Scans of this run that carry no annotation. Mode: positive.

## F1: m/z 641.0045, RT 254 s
-----
602.0219  100
273.1097  23
640.9972  22
603.0476  15
389.1952  14
582.0339  14
401.1937  13
373.2039  13
343.1830  13
213.1173  12
-----

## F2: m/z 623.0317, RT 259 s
-----
540.0056  100
623.0323  89
477.9893  38
558.0173  32
393.9694  22
475.9932  21
455.9872  18
415.9719  14
413.9754  14
331.9536  13
-----

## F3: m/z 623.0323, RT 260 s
-----
540.0066  100
623.0329  91
477.9891  39
558.0178  31
475.9947  23
393.9705  22
455.9870  18
415.9715  15
413.9781  15
541.0096  11
-----

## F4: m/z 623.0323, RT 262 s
-----
540.0057  100
623.0323  97
477.9897  36
558.0163  34
393.9698  21
475.9940  20
455.9858  17
413.9761  14
415.9716  13
541.0084  11
-----

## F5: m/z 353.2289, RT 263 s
-----
353.2286  100
351.2059  17
259.2040  10
195.1004  10
308.2297  8
275.1761  8
253.1710  7
287.1609  7
173.1418  7
309.1546  7
-----

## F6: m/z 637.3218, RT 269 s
-----
268.0976  100
296.0906  60
269.0988  25
409.1754  20
602.0219  16
297.0952  16
229.1612  7
393.0497  7
307.1501  6
622.0154  5
-----

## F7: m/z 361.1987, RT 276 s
-----
361.1969  100
225.1137  22
205.0853  12
149.1338  10
191.1359  9
109.1048  9
131.0775  8
245.0863  8
124.1118  7
222.1106  7
-----

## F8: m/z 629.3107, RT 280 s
-----
187.0775  100
315.1579  87
188.0811  28
316.1621  24
269.1521  18
213.0961  15
189.0871  9
227.1432  7
313.1704  7
340.1029  7
-----

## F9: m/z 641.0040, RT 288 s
-----
602.0237  100
641.0054  37
140.0672  20
231.1104  19
247.1311  18
603.0317  17
97.1041  15
447.2349  15
601.9500  15
189.0836  14
-----

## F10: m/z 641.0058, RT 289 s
-----
602.0197  100
622.0397  13
167.0427  12
265.1058  11
640.9984  10
282.1574  9
200.1134  9
272.1326  8
402.0804  8
329.1611  8
-----

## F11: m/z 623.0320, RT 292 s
-----
540.0059  100
623.0316  98
477.9889  40
558.0165  32
475.9928  23
393.9709  21
455.9870  18
413.9767  15
415.9708  14
331.9534  12
-----

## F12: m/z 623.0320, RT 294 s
-----
540.0058  100
623.0319  87
477.9893  40
558.0159  32
393.9694  25
475.9934  25
455.9863  22
415.9715  15
413.9764  15
331.9538  13
-----

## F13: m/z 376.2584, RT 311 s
-----
376.2580  100
302.1853  35
292.2010  29
209.1286  21
293.1866  18
275.1747  11
218.1289  8
303.1889  6
208.1443  5
358.2484  4
-----

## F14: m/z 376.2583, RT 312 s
-----
376.2581  100
302.1858  37
292.2013  34
209.1291  27
293.1872  19
275.1745  14
218.1286  12
208.1448  7
303.1877  6
210.1298  3
-----

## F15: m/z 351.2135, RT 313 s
-----
351.2120  100
211.0930  24
212.0979  8
227.0603  8
207.0960  6
245.0692  6
191.0398  5
263.0788  5
209.0504  4
243.0711  4
-----

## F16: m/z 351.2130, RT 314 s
-----
351.2130  100
211.0954  13
165.0475  11
212.1061  8
163.0285  7
247.0898  7
349.1990  7
98.9893  7
125.0627  6
225.0276  6
-----

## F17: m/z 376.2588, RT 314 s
-----
376.2573  100
302.1858  36
292.2004  33
209.1295  26
293.1837  24
218.1296  14
275.1725  9
219.1122  5
358.2500  5
303.1836  4
-----

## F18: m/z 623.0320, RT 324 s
-----
540.0058  100
623.0322  90
477.9886  40
558.0159  35
475.9936  24
393.9700  23
455.9862  22
413.9753  17
415.9727  14
331.9534  12
-----

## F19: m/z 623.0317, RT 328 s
-----
540.0059  100
623.0332  94
477.9893  39
558.0157  33
393.9706  23
475.9938  22
455.9867  20
415.9719  15
541.0089  13
413.9756  13
-----

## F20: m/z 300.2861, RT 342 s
-----
282.2788  100
252.2682  25
264.2690  24
283.2784  22
253.1987  20
211.1473  18
155.0907  14
298.3044  8
109.1045  8
212.1519  8
-----

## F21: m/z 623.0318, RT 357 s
-----
540.0049  100
623.0316  94
477.9888  37
558.0152  35
475.9926  23
393.9703  22
455.9852  21
413.9757  15
415.9713  14
331.9527  13
-----

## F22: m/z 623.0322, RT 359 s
-----
540.0052  100
623.0319  86
477.9871  38
558.0167  32
393.9702  24
475.9927  24
455.9873  22
413.9771  15
415.9718  14
331.9540  13
-----

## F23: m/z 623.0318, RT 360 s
-----
623.0322  100
540.0057  96
477.9895  38
558.0156  32
475.9934  20
455.9872  20
393.9709  20
413.9764  13
415.9718  12
541.0078  11
-----

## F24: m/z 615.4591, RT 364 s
-----
319.2236  100
320.2263  21
301.2126  13
321.2281  4
-----

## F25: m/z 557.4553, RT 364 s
-----
557.4519  100
303.2323  28
189.1635  25
119.0871  24
161.1330  22
175.1482  20
201.1649  20
131.0892  18
317.2451  17
147.1162  15
-----

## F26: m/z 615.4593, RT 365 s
-----
319.2228  100
320.2270  23
301.2119  16
302.2205  5
321.2289  3
-----

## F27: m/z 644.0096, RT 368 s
-----
206.1280  100
335.2180  31
135.0794  17
247.1298  6
223.1330  3
207.1339  3
257.1050  3
-----

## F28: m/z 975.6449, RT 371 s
-----
351.1836  100
247.0845  80
259.0853  65
369.1929  60
229.0739  22
333.1704  18
352.1855  17
241.0738  16
370.1970  11
395.1722  11
-----

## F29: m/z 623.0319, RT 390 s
-----
540.0062  100
623.0321  95
477.9888  36
558.0177  33
393.9701  22
475.9931  20
455.9881  19
415.9713  15
413.9767  13
331.9537  12
-----

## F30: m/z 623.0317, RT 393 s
-----
540.0056  100
623.0311  88
477.9886  42
558.0157  37
393.9689  25
455.9863  23
475.9928  23
413.9758  17
331.9541  14
415.9703  14
-----

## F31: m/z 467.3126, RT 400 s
-----
467.3141  100
294.3203  16
155.0074  5
155.1053  5
336.0432  5
123.0489  4
283.1792  4
319.1860  4
379.1497  4
248.9674  4
-----

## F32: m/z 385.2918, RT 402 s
-----
385.2951  100
324.3285  17
140.0515  6
382.4065  5
151.1508  5
133.1013  4
382.4418  4
111.0421  4
202.1143  4
123.0502  4
-----

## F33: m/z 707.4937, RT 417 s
-----
184.0733  100
707.4998  61
109.0986  12
185.0755  10
261.1471  8
211.1346  7
371.1757  6
149.1023  5
337.1215  5
226.0846  5
-----

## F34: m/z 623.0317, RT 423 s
-----
540.0057  100
623.0322  98
477.9885  39
558.0150  33
475.9921  22
393.9688  21
455.9852  18
413.9759  15
415.9711  14
331.9520  11
-----

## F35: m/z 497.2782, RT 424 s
-----
497.2774  100
441.2170  30
442.2144  9
184.0693  9
189.0078  7
149.1366  6
495.5692  5
109.0691  5
187.1440  5
495.5344  5
-----

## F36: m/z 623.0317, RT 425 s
-----
540.0044  100
623.0308  97
477.9879  33
558.0161  27
475.9937  18
393.9697  17
455.9849  16
415.9714  12
541.0084  11
413.9755  10
-----

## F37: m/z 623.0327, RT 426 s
-----
540.0060  100
623.0332  100
477.9891  37
558.0174  34
393.9704  22
475.9919  21
455.9875  19
415.9713  15
413.9754  12
541.0095  11
-----

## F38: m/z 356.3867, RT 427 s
-----
338.3766  100
296.3298  44
356.3881  28
354.4086  24
339.3810  17
297.3317  15
354.3697  8
100.1162  5
340.3880  4
284.3314  3
-----

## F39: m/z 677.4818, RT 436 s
-----
677.4811  100
184.0734  38
221.1159  6
109.1057  4
247.1299  4
185.0784  4
333.2391  3
537.2993  3
147.0812  3
212.0945  3
-----

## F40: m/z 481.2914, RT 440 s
-----
481.2907  100
355.2240  58
356.2258  19
325.2059  4
373.2281  4
256.3028  3
113.0982  2
162.1027  2
193.1194  2
357.2358  2
-----

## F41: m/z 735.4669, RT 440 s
-----
647.3773  100
487.2690  82
184.0740  78
447.2328  43
475.2658  38
463.2669  34
575.3524  33
223.1291  33
263.1321  29
207.1030  26
-----

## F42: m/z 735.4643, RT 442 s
-----
447.2352  100
575.3568  49
461.2502  44
607.3452  44
647.3763  38
184.0729  38
263.1257  35
487.2686  30
573.3380  26
445.2567  25
-----

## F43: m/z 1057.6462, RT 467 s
-----
1057.6475  100
741.4551  49
899.5608  44
653.3641  40
629.3660  37
811.4708  31
699.4390  30
695.4122  29
900.5612  28
643.3834  27
-----

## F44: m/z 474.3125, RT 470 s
-----
362.1873  100
306.1234  82
250.0614  35
363.1898  20
307.1270  18
418.2514  9
251.0654  6
149.1369  4
135.1197  4
419.2660  4
-----

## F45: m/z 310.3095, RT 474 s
-----
308.2904  100
177.1625  50
109.1037  46
293.2909  35
100.0797  28
203.1290  27
121.1021  25
185.1356  25
191.1787  25
245.1994  24
-----

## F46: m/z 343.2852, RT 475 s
-----
184.0740  100
208.2071  47
185.0752  14
209.2103  12
341.3958  11
107.0885  7
108.0852  5
125.0012  5
206.1934  4
312.3216  4
-----

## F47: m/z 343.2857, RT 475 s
-----
184.0735  100
208.2055  43
206.1932  14
125.0017  11
185.0751  11
209.2100  8
178.1583  5
341.3922  4
284.2946  4
108.0843  4
-----

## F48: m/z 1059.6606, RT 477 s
-----
1059.6700  100
901.5694  51
971.5698  38
589.3356  34
629.3708  30
389.2304  29
902.5621  27
813.4705  27
643.3898  24
573.3435  24
-----

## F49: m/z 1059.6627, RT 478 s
-----
1059.6626  100
813.4755  37
629.3622  33
971.5731  33
901.5652  28
902.5676  27
741.4642  25
755.4714  25
814.4862  24
683.4065  23
-----

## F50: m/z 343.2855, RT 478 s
-----
184.0745  100
208.2084  41
298.3110  21
185.0772  13
209.2081  12
341.3915  9
124.9987  9
206.1918  7
153.1346  3
217.0824  3
-----

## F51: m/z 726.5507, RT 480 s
-----
184.0744  100
274.2510  11
337.2700  11
542.4915  10
666.4860  9
275.2380  7
257.2293  7
585.5280  6
587.5374  5
543.4940  5
-----

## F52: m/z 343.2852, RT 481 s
-----
184.0743  100
208.2042  43
206.1898  11
341.3997  6
125.0040  5
185.0764  5
209.2054  5
180.1695  3
135.1200  2
340.3917  2
-----

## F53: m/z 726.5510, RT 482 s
-----
184.0736  100
274.2513  23
275.2397  14
257.2273  10
245.2268  9
542.4903  9
337.2707  9
585.5250  7
145.1011  6
272.2555  6
-----

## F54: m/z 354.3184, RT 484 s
-----
184.0753  100
208.2048  56
125.0023  18
98.9891  8
206.1913  8
107.0904  8
184.0487  4
185.0780  4
209.2088  4
352.3910  4
-----

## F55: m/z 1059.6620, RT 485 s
-----
1059.6626  100
973.5807  41
629.3641  37
941.5973  35
557.3366  27
971.5692  26
667.3867  23
753.4481  23
571.3556  23
627.3616  23
-----

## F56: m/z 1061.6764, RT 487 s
-----
1061.6774  100
973.5920  68
974.5898  43
629.3678  17
1059.6556  16
813.4672  16
587.3531  16
975.5905  15
643.3754  15
901.5680  14
-----

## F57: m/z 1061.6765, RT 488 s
-----
1061.6780  100
973.5835  53
974.5938  27
333.2005  18
629.3657  15
903.5815  14
587.3526  13
813.4811  13
699.4457  12
901.5652  11
-----

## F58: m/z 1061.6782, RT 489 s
-----
1061.6791  100
973.5888  50
974.5906  32
813.4798  19
903.5807  18
901.5662  16
589.3414  12
755.4655  10
629.3646  10
975.6010  10
-----

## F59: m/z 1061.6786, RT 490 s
-----
1061.6769  100
973.5866  40
974.5914  22
741.4592  19
755.4717  18
901.5665  18
589.3367  17
903.5800  15
813.4822  14
603.3459  13
-----

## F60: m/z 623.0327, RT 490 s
-----
623.0319  100
540.0063  100
477.9889  39
558.0172  34
393.9708  24
475.9933  21
455.9878  20
415.9732  15
413.9763  14
541.0094  13
-----

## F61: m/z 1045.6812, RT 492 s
-----
1045.6852  100
957.5919  40
958.5994  22
885.5761  18
755.4728  11
797.4882  11
1043.6730  11
773.4758  10
629.3667  9
886.5802  9
-----

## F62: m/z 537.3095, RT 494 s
-----
537.3089  100
284.3308  4
534.5959  2
285.3333  1
535.6046  1
282.2795  1
282.3182  1
-----

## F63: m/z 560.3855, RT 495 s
-----
403.2025  100
459.2628  44
347.1392  42
404.2045  19
515.3286  16
291.0769  14
460.2673  13
348.1408  10
516.3344  5
197.0386  5
-----

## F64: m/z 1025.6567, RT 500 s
-----
1025.6606  100
779.4738  83
867.5533  67
939.5850  52
937.5649  50
669.3916  50
557.3392  44
781.4882  43
571.3525  41
445.2473  39
-----

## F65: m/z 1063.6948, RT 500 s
-----
1063.6932  100
603.3507  19
903.5761  18
933.5633  14
181.0477  14
904.5803  13
889.5563  12
477.2440  12
589.3497  11
975.6075  11
-----

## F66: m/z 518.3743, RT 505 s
-----
361.1912  100
417.2537  38
305.1290  28
362.1946  22
473.3167  13
418.2584  12
249.0685  6
306.1328  5
474.3208  4
363.1989  3
-----

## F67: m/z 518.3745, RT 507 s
-----
361.1917  100
305.1293  31
417.2534  28
362.1954  18
418.2592  10
473.3209  10
249.0654  8
306.1330  5
363.1931  2
474.3234  2
-----

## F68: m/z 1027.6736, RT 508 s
-----
781.4891  100
939.5850  90
1027.6753  87
763.4754  62
629.3604  57
669.4021  56
782.4895  53
869.5750  51
941.5947  43
940.5858  40
-----

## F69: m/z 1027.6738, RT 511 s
-----
1027.6698  100
741.4534  51
939.5827  41
629.3681  38
941.5991  34
723.4412  32
940.5864  32
589.3336  32
869.5790  26
781.4883  25
-----

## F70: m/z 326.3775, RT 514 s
-----
326.3763  100
324.3303  9
186.1649  4
307.1568  4
102.0937  4
139.0650  4
222.1465  4
144.0993  3
285.3020  3
137.0979  3
-----

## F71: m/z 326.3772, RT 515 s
-----
326.3769  100
324.3242  18
98.0655  5
243.8794  5
186.1130  5
321.1603  5
158.1172  5
269.1277  5
284.1808  5
125.1050  4
-----

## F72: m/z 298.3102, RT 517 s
-----
298.3087  100
95.0864  9
214.0789  6
254.2865  5
114.1307  4
-----

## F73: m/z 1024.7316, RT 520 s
-----
261.2222  100
941.5956  93
629.3679  88
277.2145  72
107.0883  68
259.2063  68
135.1171  56
109.1033  56
161.1330  53
133.1040  52
-----

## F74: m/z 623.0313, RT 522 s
-----
540.0059  100
623.0311  91
477.9874  37
558.0170  28
393.9706  21
475.9942  19
455.9862  19
415.9716  15
413.9750  13
541.0063  12
-----

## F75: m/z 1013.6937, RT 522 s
-----
1013.6954  100
925.6109  86
926.5995  47
837.5139  44
927.6078  37
885.5729  31
701.4418  30
613.3688  30
797.4814  30
259.1730  29
-----

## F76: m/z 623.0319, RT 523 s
-----
540.0057  100
623.0308  99
477.9877  39
558.0161  37
475.9927  24
393.9703  22
455.9861  18
415.9713  17
413.9765  15
331.9534  12
-----

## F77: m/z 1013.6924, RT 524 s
-----
1013.6938  100
925.6053  96
926.5986  57
259.1695  40
741.4890  30
853.5836  30
701.4686  27
445.2563  21
907.5960  20
685.4493  20
-----

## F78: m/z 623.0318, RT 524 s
-----
623.0330  100
540.0065  97
477.9897  46
558.0161  33
475.9929  23
393.9708  21
455.9871  20
413.9763  14
415.9729  13
331.9535  13
-----

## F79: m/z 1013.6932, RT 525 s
-----
1013.6987  100
925.6036  60
926.6071  43
923.5934  27
853.5746  24
885.5822  23
739.4636  22
741.4896  21
867.5845  20
571.3600  20
-----

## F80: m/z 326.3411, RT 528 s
-----
326.3406  100
284.3317  2
121.1012  1
213.1123  1
324.3192  1
308.2918  1
268.2726  1
97.0664  1
100.0774  1
214.1593  1
-----

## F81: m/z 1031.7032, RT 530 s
-----
1031.7047  100
943.6158  79
944.6100  34
629.3721  25
335.2183  21
783.5002  17
945.6213  16
683.4543  15
333.2006  15
643.3776  15
-----

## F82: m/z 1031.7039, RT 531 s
-----
1031.6998  100
943.6163  66
629.3682  36
944.6139  32
589.3378  25
813.4783  22
743.4659  21
741.4580  21
873.6026  18
783.5019  17
-----

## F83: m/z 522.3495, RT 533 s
-----
268.3042  100
270.3136  75
520.5894  68
296.3254  57
165.0920  44
284.3254  32
300.3244  31
133.0665  23
313.2748  23
309.0981  21
-----

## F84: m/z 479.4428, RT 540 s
-----
479.4419  100
328.3639  20
284.3258  20
226.2551  12
338.3766  12
356.3886  11
256.3032  7
226.2146  7
115.0792  7
433.3425  7
-----

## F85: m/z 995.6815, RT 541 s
-----
907.5964  100
335.2191  82
909.6096  78
821.5164  76
995.6804  67
709.4294  52
869.5804  50
819.5050  48
908.5901  48
757.4897  47
-----

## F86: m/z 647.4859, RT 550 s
-----
559.3946  100
407.2748  44
560.4010  40
313.2782  27
335.2170  26
139.0371  25
211.0561  23
209.1154  20
391.2436  17
198.0515  16
-----

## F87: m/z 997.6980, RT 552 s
-----
909.6080  100
781.4847  91
910.6172  73
335.2190  70
997.6956  67
782.4893  56
821.5211  55
669.3970  44
822.5211  39
891.5964  39
-----

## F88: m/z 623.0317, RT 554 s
-----
540.0055  100
623.0322  98
477.9889  43
558.0139  33
393.9703  25
475.9932  24
455.9880  23
413.9768  16
415.9716  14
331.9534  12
-----

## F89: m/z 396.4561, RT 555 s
-----
396.4547  100
394.4073  7
284.3131  6
285.3373  4
381.4295  4
352.3549  4
268.2677  4
380.3922  4
394.2108  3
95.0913  3
-----

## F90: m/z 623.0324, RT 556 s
-----
540.0049  100
623.0319  89
477.9886  42
558.0170  36
393.9687  31
475.9931  23
455.9873  20
413.9755  19
415.9705  15
331.9541  13
-----

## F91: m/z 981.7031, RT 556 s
-----
893.6084  100
894.6148  51
805.5173  48
981.7103  40
741.4950  37
876.6065  33
781.5246  23
669.4728  22
723.4818  17
742.4910  16
-----

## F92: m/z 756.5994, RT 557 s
-----
276.2673  100
277.2712  20
300.2881  15
259.2432  14
558.5194  13
396.3423  10
294.2791  10
576.5336  5
559.5323  5
366.3352  5
-----

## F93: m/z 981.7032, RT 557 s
-----
893.6114  100
981.7070  44
741.4873  29
894.6125  24
853.5934  22
895.6243  20
723.4753  19
781.5319  19
780.5858  18
963.6969  18
-----

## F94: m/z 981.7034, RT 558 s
-----
893.6068  100
765.4944  79
894.6164  69
853.5812  66
981.6954  63
741.4929  61
875.5994  54
781.5246  37
742.4797  33
766.4866  31
-----

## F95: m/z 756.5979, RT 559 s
-----
276.2680  100
277.2689  23
300.2923  17
259.2431  16
396.3459  15
558.5231  12
247.2431  10
294.2792  10
184.0685  10
576.5291  9
-----

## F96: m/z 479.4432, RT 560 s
-----
479.4381  100
328.3545  26
356.3835  17
153.0859  7
97.0654  6
171.9449  6
147.1155  6
177.1295  5
177.1665  5
284.3359  5
-----

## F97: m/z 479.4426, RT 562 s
-----
479.4435  100
328.3559  27
147.1137  14
356.3851  12
324.3563  9
283.2733  7
96.0846  6
257.3190  6
211.1931  6
429.4154  6
-----

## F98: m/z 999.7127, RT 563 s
-----
911.6254  100
999.7081  63
781.4839  47
912.6268  44
823.5302  37
589.3635  33
893.6111  31
335.2184  31
365.2271  31
317.2061  26
-----

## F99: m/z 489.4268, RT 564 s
-----
489.4254  100
487.4090  66
429.2581  4
219.1287  4
163.1130  4
307.1693  3
281.1869  3
161.1273  3
147.1173  3
149.0967  3
-----

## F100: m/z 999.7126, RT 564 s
-----
911.6279  100
629.3624  94
781.4875  86
669.3987  79
999.7139  62
869.5775  46
912.6390  43
757.4830  41
739.4727  41
630.3695  38
-----

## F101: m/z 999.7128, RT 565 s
-----
911.6208  100
999.7108  88
912.6277  62
629.3677  56
757.4842  55
783.4978  45
758.4827  45
445.2525  43
781.5036  41
740.4746  40
-----

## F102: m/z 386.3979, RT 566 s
-----
300.3252  100
284.3316  76
282.3144  67
285.3347  20
283.3181  17
301.3248  15
368.3832  13
338.3721  11
369.3924  11
339.3780  7
-----

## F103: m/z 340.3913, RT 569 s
-----
340.3928  100
322.3455  5
323.3509  1
98.0992  1
109.1028  1
338.3405  1
97.1034  1
112.1084  1
-----

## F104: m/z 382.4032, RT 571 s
-----
382.4031  100
340.3539  21
341.3577  6
282.3142  5
338.3769  5
341.3983  4
254.2812  3
380.3858  3
380.4217  3
342.3628  2
-----

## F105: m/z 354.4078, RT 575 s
-----
354.4077  100
336.3560  2
352.3902  1
352.3660  1
97.1041  1
109.1069  1
217.0780  1
217.1601  1
205.1212  1
149.1310  1
-----

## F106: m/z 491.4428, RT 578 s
-----
491.4401  100
489.4264  21
488.4012  5
489.2928  4
324.8373  4
354.8146  4
318.7888  4
331.1620  4
271.8273  3
352.8215  3
-----

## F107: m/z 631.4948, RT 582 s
-----
474.3123  100
530.3741  72
586.4410  45
475.3159  34
531.3801  28
418.2510  27
587.4434  19
532.3809  6
476.3177  5
419.2465  5
-----

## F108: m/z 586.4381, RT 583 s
-----
474.3120  100
418.2500  44
475.3133  30
530.3738  25
362.1859  15
419.2535  12
531.3831  10
586.4359  9
476.3209  5
306.1258  4
-----

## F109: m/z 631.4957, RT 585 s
-----
474.3137  100
530.3778  59
418.2486  29
531.3790  22
475.3184  21
586.4435  17
419.2533  8
587.4468  6
476.3239  5
324.2093  4
-----

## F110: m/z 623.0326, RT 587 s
-----
540.0049  100
623.0324  82
477.9893  40
558.0161  35
393.9712  30
455.9855  25
475.9934  23
415.9722  19
413.9768  18
331.9528  13
-----

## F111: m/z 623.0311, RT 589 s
-----
540.0056  100
623.0316  94
477.9863  40
558.0147  31
475.9927  23
393.9676  20
413.9759  18
455.9846  15
415.9694  14
331.9516  12
-----

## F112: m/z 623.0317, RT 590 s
-----
540.0053  100
623.0331  84
558.0161  34
477.9910  31
393.9668  25
455.9867  25
475.9956  18
415.9732  16
413.9762  14
541.0051  13
-----

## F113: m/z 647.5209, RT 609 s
-----
647.5201  100
166.1220  10
519.3323  8
645.4612  7
211.0920  6
535.3486  5
180.1363  5
406.4409  5
253.0953  5
375.2340  5
-----

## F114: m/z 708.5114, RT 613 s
-----
551.3281  100
495.2642  91
607.3918  71
663.4537  44
552.3300  35
608.3951  33
496.2682  29
664.4557  23
439.2032  18
609.3942  8
-----

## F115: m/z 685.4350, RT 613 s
-----
685.4349  100
-----

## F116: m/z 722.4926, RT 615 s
-----
685.4361  100
495.2638  62
551.3272  58
607.3894  42
552.3298  23
496.2682  21
663.4530  20
608.3940  18
439.2013  12
664.4560  12
-----

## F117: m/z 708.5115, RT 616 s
-----
551.3273  100
495.2654  98
607.3903  82
663.4540  50
608.3949  34
552.3319  33
496.2683  31
664.4579  26
439.2038  17
609.3958  8
-----

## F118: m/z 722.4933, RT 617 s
-----
685.4356  100
495.2638  62
551.3270  62
607.3896  41
552.3314  25
496.2677  20
663.4505  20
608.3960  18
439.2018  11
664.4557  10
-----

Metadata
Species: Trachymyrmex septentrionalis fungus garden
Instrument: maXis
Sample: extract: dichloromethane:methanol 2:1; time: day 0; treatment: PBS control; material: fungus garden
Study: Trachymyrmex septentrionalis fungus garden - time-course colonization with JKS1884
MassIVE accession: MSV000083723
